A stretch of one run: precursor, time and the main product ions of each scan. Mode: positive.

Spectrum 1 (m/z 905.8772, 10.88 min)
606.5506  1000; 604.5362  837; 605.5479  677; 603.5330  539; 608.5674  217; 632.5679  173; 607.5654  112; 578.5214  99; 631.5641  72; 888.8052  72; 576.5049  70; 577.5177  57; 575.5016  38; 265.2525  27; 902.9352  21

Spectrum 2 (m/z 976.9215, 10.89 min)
976.9188  1000; 88.1131  130; 102.1282  111; 89.1161  7

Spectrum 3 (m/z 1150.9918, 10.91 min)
1150.9895  1000; 851.7079  168; 853.7230  167; 877.7205  113; 575.4963  89; 879.7462  55; 855.7421  55; 597.4860  40; 601.5172  35; 573.4872  33; 603.5301  29; 599.4878  28; 577.5125  27; 853.7659  26; 599.5208  20; 571.4806  19; 835.7144  18; 1133.9642  16; 523.4744  14; 571.4595  14; 597.5110  14; 261.2280  11; 595.4589  10; 597.4706  10; 829.7375  9; 549.4784  8; 1090.8029  7; 905.7610  6

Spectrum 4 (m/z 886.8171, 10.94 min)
601.5180  1000; 886.8085  742; 603.5334  182; 629.5477  96; 268.3007  31; 869.7897  27; 589.5336  25; 565.5552  20

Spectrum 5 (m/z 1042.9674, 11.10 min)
1042.9745  1000; 102.1291  107; 786.7555  35; 785.7488  24; 88.1143  22; 759.7358  20; 760.7460  17; 761.7562  14; 760.7161  11; 758.7405  11; 1039.6514  10; 788.7844  9; 100.1136  9; 787.7791  7; 762.7761  6; 982.7256  6; 523.5314  6

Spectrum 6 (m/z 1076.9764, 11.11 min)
1076.9779  1000; 523.4714  233; 547.4750  173; 551.5026  158; 575.5035  135; 577.5183  124; 803.7138  94; 991.8602  73; 549.4866  70; 1029.8386  46; 495.4755  23; 1059.9442  22; 1016.8176  22; 1016.8323  21; 1016.7484  20; 521.4555  17; 603.5314  16; 605.5486  15; 1016.7832  14; 999.7917  14; 1059.7902  13; 1059.8628  13; 999.7556  13; 579.5388  13; 963.8183  11; 519.4471  10; 777.6743  10; 579.5142  9

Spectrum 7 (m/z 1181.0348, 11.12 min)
1181.0369  1000; 881.7557  380; 601.5167  349; 883.7700  221; 603.5315  170; 599.5009  113; 1164.0071  42; 865.7651  14; 863.7433  13; 907.7749  12; 575.4960  11; 627.5358  9; 879.7408  8

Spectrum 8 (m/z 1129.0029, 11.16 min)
1129.0060  1000; 855.7420  586; 577.5169  205; 573.4870  161; 599.5018  158; 575.5021  145; 829.7245  94; 601.5195  81; 603.5357  55; 837.7316  47; 261.2213  30; 551.4992  30; 883.7654  29; 1111.9894  26; 549.4847  26; 857.7531  25; 827.7126  25; 547.4746  24; 313.2721  18

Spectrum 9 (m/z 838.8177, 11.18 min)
565.5509  1000; 593.5809  195; 551.5036  147; 821.7914  79; 537.5200  78; 579.5334  46; 539.4926  28; 564.5082  26; 523.4714  22; 537.4852  22

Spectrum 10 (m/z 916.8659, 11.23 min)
916.8578  1000; 619.5988  741; 617.5854  671; 899.8407  241; 645.6163  201; 601.5162  138; 643.6011  84; 603.5345  72; 589.5544  58; 591.5680  50; 671.6351  47; 629.5477  43; 573.4894  38; 575.5007  30; 631.5645  25; 577.5179  19; 587.5341  17; 88.1121  16; 615.5745  16; 565.5563  15

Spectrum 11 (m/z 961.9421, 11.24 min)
662.6135  1000; 661.6105  677; 604.5366  630; 603.5331  467; 634.5844  184; 632.5682  177; 660.5998  166; 688.6311  150; 606.5522  120; 944.8688  106; 633.5814  102; 631.5651  99; 578.5224  92; 659.5957  82; 605.5505  70; 687.6280  56; 577.5181  53; 664.6324  53; 576.5057  51; 690.6478  39; 575.5020  35; 265.2526  29; 958.8171  25; 663.6347  20

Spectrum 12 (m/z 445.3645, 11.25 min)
445.3612  1000; 428.3068  396; 307.2975  144; 316.1808  127; 428.3734  70; 139.0761  63; 427.3672  63; 137.0597  56; 315.1706  54; 165.0883  52; 289.2894  46; 278.2137  45; 385.3414  40; 372.2334  39; 71.0859  29; 107.0904  28; 417.3619  28; 307.3087  24; 163.1509  17; 124.0502  15; 55.0564  15; 193.0851  14; 289.2790  12; 206.1068  10; 181.1628  9; 166.0964  9

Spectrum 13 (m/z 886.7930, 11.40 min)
886.7797  1000; 589.5179  149; 601.5160  103; 587.5020  93; 599.5056  56; 869.7581  55; 575.4984  23; 603.5270  22; 780.7546  21; 591.5311  19; 853.8632  18; 604.5404  17; 869.7060  16; 602.5275  16; 853.8337  12; 591.5528  12; 615.5516  11; 868.8079  10; 603.5571  9; 537.5015  9; 589.5757  8; 828.7333  8; 588.5126  7; 883.9481  6; 851.6917  6; 747.7941  5; 600.4984  5; 265.2464  5

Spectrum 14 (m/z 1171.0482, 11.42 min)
1171.0482  1000; 871.7670  166; 615.5311  143; 577.5161  102; 897.7846  86; 601.5157  68; 589.5170  65; 603.5291  61; 591.5291  47; 1154.0411  19; 869.7619  19; 617.5534  18; 605.5472  18; 883.7680  15; 873.7767  14; 853.7576  14; 575.4945  13; 888.8036  12; 587.5024  8; 866.8386  8; 1153.9969  7; 277.2503  7; 579.5307  7; 899.8102  6; 885.7909  6; 876.7889  5

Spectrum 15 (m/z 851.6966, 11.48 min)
578.5232  1000; 577.5160  533; 552.5025  523; 551.5031  289; 550.4872  106; 606.5475  73; 549.4948  38; 778.7249  35; 576.5107  26; 834.7601  25; 579.5293  25; 580.5231  23

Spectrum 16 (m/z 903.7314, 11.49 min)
604.5351  1000; 603.5323  571; 602.5226  114; 606.5508  112; 886.7887  70; 605.5457  64; 601.5167  61; 630.5566  24

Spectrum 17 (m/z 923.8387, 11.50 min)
923.8305  1000; 650.5837  41; 602.5101  25; 576.4989  21; 626.5229  20; 906.7514  14; 906.7798  14; 577.5225  13; 649.5704  12; 601.5233  12; 649.5974  10; 623.4991  10; 369.3440  9; 626.5807  9; 650.5405  8; 604.5471  8; 920.7651  7; 920.9108  7; 516.4111  7; 602.5353  6; 578.5120  6

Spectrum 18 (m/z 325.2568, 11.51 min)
88.1127  1000; 325.2577  260; 89.1162  238; 242.1810  224; 308.1650  190; 182.1265  97; 181.0975  97; 264.9853  88; 265.0791  59; 238.1575  56

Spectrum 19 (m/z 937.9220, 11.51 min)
664.6277  1000; 636.5995  597; 663.6273  381; 552.5061  332; 635.5969  327; 551.5024  226; 692.6648  223; 580.5416  191; 608.5713  187; 607.5643  114; 579.5300  112; 524.4739  108; 691.6620  103; 523.4701  72; 855.7411  52; 879.7397  21

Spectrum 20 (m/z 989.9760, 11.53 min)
690.6455  1000; 689.6426  646; 604.5376  641; 603.5338  495; 688.6320  82; 972.9015  80; 632.5695  78; 692.6641  70; 662.6162  67; 631.5665  45; 687.6288  35; 716.6617  34; 661.6125  33; 660.5999  30; 691.6605  25; 986.7666  25; 606.5521  24; 265.2536  22; 576.5062  22

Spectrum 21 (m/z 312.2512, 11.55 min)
183.0980  1000; 239.1544  735; 312.2500  701; 133.0880  418; 295.1898  402; 267.1514  383; 267.1374  354; 73.0287  318; 295.1388  296; 121.0630  247; 211.1471  200; 89.0613  195; 166.0553  178; 295.2043  178; 295.2224  119; 177.1060  92; 57.0751  78; 221.1136  51; 55.0213  51

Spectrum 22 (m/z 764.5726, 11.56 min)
764.5669  1000; 579.5310  626; 102.1286  143; 575.4990  78; 547.4728  73; 577.5084  44; 467.4197  43; 617.1597  39; 491.3570  38; 617.1911  35; 519.4368  32; 327.2881  31; 184.0704  29; 88.1149  27; 491.3954  22; 616.1613  21; 493.4247  19; 467.3846  18; 340.2757  16; 705.4747  15; 616.1865  14; 253.2527  14; 499.1417  13

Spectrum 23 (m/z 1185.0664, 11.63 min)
1185.0685  1000; 601.5198  167; 885.7861  133; 605.5478  123; 603.5294  118; 883.7720  103; 911.8041  79; 629.5463  24; 607.5593  18; 631.5599  16; 1168.0255  16; 599.4942  13; 577.5173  12; 867.7784  11; 341.3008  10; 599.5206  8; 902.8001  7; 633.5700  7; 573.4804  6; 913.8393  6; 575.5018  6; 615.5539  6; 1168.0836  6; 659.5973  5; 602.5369  5

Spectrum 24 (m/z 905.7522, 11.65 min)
905.7549  1000; 606.5509  238; 605.5438  162; 604.5355  147; 603.5295  79; 623.4993  19; 632.5661  18; 577.5187  15; 888.7988  12; 881.7540  11; 578.5140  11; 608.5637  11; 631.5699  11; 625.5140  10; 607.5530  9; 881.8800  8; 823.6888  7; 601.5159  6; 266.2613  6; 265.2514  6; 808.7978  5

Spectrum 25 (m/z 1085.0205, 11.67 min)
1085.0211  1000; 88.1138  38; 802.7919  35; 828.8022  28; 926.8619  19; 828.8282  18; 100.1117  16; 830.8549  14; 1067.9480  12; 842.8445  11; 802.7624  11; 744.7416  10; 691.6447  10; 846.8259  7; 83.0835  6

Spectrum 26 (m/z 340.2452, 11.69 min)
340.2492  1000; 211.0974  312; 102.1302  153; 213.1322  106; 253.1778  72; 89.0562  71; 84.0862  69; 295.2083  62; 171.0756  59; 211.1290  53; 281.1768  46; 280.0490  46; 277.1279  45; 239.1473  42; 220.9230  40; 88.1167  34; 102.0904  34; 73.0294  28; 57.0675  23; 57.0743  23; 88.1093  14; 238.1531  14; 113.1349  10; 103.0420  9; 98.9768  9; 60.0833  7

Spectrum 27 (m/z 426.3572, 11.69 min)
88.1138  1000; 426.3552  213; 100.1139  97; 409.1933  78; 366.1008  74; 102.1292  65; 197.0944  54; 102.1241  39; 339.2043  36

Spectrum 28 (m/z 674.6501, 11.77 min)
674.6522  1000; 545.3192  140; 527.2979  82; 489.2410  53; 433.1921  31; 267.1359  24; 415.1768  22; 614.1719  22; 433.1671  21; 267.1180  20; 69.0722  19; 364.2569  17; 328.9446  16; 323.1981  16; 601.3508  12; 374.3807  12; 59.0510  9; 88.1123  8; 133.0829  7; 469.3426  6; 111.1194  6; 83.0885  5; 70.0780  5

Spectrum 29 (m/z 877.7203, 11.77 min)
578.5212  1000; 604.5375  638; 577.5168  609; 603.5324  352; 877.7090  116; 576.5002  54; 860.7841  42; 580.5345  40; 579.5297  39; 575.4985  31; 606.5526  25

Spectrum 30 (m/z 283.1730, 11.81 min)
102.9698  1000; 114.9597  877; 163.0190  656; 162.9905  643; 140.0703  447; 241.1507  293; 133.0854  242; 89.0689  237; 222.9741  188; 238.9749  162; 156.0724  157; 88.1144  148; 223.0447  141; 199.1416  133; 196.1389  132; 101.9503  95; 89.1172  89; 181.0746  85; 139.0142  74; 196.1548  73; 131.0878  72; 182.0793  71; 96.9522  52; 266.1232  51; 227.0826  47; 223.1100  47; 195.1208  44; 67.0589  26

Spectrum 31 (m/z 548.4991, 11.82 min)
548.4942  1000; 475.4160  882; 419.3482  586; 149.0562  231; 167.0712  205; 107.0491  142; 102.1278  88; 468.3894  87; 273.1697  78; 531.4594  62; 531.4798  49; 74.0976  38; 364.1924  38; 419.3757  37; 163.1078  34; 229.0863  30; 88.1138  29; 107.0642  28; 84.0816  20; 201.1093  19; 174.0950  18

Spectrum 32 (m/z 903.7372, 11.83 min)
604.5361  1000; 603.5316  524; 903.7267  134; 602.5204  124; 606.5485  106; 605.5475  68; 601.5113  67; 886.7908  66; 630.5483  21

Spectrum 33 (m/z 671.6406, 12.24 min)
671.6420  1000; 635.0972  33; 123.1163  16; 589.4786  12; 88.1143  6

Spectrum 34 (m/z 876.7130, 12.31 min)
577.5174  1000; 603.5329  632; 575.5011  62; 579.5282  58; 576.5052  47; 602.5208  38; 859.7698  37; 578.5192  33; 876.7117  29; 605.5456  21

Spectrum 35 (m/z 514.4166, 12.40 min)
514.4119  1000; 88.1130  414; 413.2711  190; 102.1334  21; 329.2003  9

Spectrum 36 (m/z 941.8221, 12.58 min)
941.8239  1000; 856.7399  353; 881.7590  189; 883.7603  165; 59.0630  34

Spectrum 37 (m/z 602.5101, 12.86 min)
602.5186  1000; 88.1140  178; 416.2593  22; 212.1189  21; 525.2234  20; 417.2624  11; 133.0896  7

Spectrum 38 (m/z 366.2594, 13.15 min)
279.0932  1000; 88.1131  487; 201.0449  141; 223.1068  29

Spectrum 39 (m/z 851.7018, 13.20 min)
851.7070  1000; 578.5208  362; 577.5176  214; 552.5056  180; 551.5013  107; 550.4873  33; 549.4853  24; 606.5528  19; 605.5455  11; 576.5052  10; 580.5364  9; 816.6528  8; 579.5296  8

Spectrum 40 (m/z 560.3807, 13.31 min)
560.3776  1000; 525.9010  34; 88.1148  31; 231.9818  27; 291.9947  26; 89.0613  9; 277.2259  8; 233.1886  8; 165.0881  6

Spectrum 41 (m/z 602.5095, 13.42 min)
602.5182  1000; 88.1134  176; 416.2561  45; 417.2563  40; 525.2143  37; 537.2548  20; 212.1183  17; 585.4600  12; 133.0871  6

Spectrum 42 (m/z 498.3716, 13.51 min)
413.2651  1000; 372.9708  906; 88.1131  764; 344.9454  128; 102.1269  46

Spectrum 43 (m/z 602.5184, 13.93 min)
602.5173  1000; 88.1131  186; 417.2475  38; 212.1168  27; 416.2616  26; 525.2250  25; 537.2565  16; 133.0874  8; 89.0622  6

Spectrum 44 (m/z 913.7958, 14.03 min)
913.7902  1000; 828.7091  115; 855.7330  72; 853.7287  38; 59.0630  26

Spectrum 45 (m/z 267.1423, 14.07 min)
98.9831  1000; 239.1489  995; 184.1439  982; 207.0392  810; 225.1285  724; 184.1800  600; 155.0477  401; 133.0862  371; 105.0271  247; 73.0331  206; 105.9411  165; 146.9837  146; 206.9384  116; 84.0839  111; 128.9706  91

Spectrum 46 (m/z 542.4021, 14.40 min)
542.3980  1000; 507.3319  412; 225.0055  93; 88.1128  84; 222.9904  27; 525.3416  25; 235.0195  22; 253.0308  12; 253.0429  12

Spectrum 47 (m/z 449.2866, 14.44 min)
449.2853  1000; 59.0636  152; 389.0003  52; 388.9523  44; 328.9640  31; 344.9939  26; 389.0342  24; 279.0279  22; 345.0514  20; 388.9044  19; 363.9860  17; 431.0325  15; 268.9543  15; 414.2962  14; 371.9430  14; 102.1277  13; 284.9699  12; 405.0229  11; 221.0810  11; 329.0161  10; 326.9023  10; 313.0199  9; 310.9905  9; 292.9774  9; 289.0383  9; 278.9914  9; 268.9624  9; 127.0374  8

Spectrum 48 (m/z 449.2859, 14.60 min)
449.2873  1000; 59.0627  153; 344.9690  15; 388.9388  13; 387.0969  10; 361.0367  9

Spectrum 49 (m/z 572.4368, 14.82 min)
414.2712  1000; 88.1152  87; 102.1309  27

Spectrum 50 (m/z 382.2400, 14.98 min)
382.2380  1000; 88.1119  831; 102.1314  210; 340.1837  204; 338.0433  203; 321.9508  174; 340.1993  127; 261.9728  112; 363.8782  105; 319.0158  99; 296.9398  95; 278.9081  92; 256.9647  89; 217.9299  82; 213.1124  81; 212.1431  81; 322.9846  75; 321.9303  74; 297.0675  71; 261.9332  67; 224.9394  62; 363.8972  53; 323.2295  50; 322.0202  50; 128.9512  47; 261.8978  45; 260.9393  45; 60.0808  32

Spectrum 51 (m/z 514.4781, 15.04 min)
88.1134  1000; 413.2670  575; 514.4835  483; 102.1292  37; 133.0852  34; 116.1425  24

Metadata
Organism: Homo sapiens
Material: subcutaneous adipose tissue
Treatment: before acute exercise
Method: QTOF positive mode
Title: Metabolomics Workbench ST000777 - GNPS - Metabolic Adaptations to Chronic and Acute Exercise in Overweight Adults (ATX-Study) preliminary data
Repository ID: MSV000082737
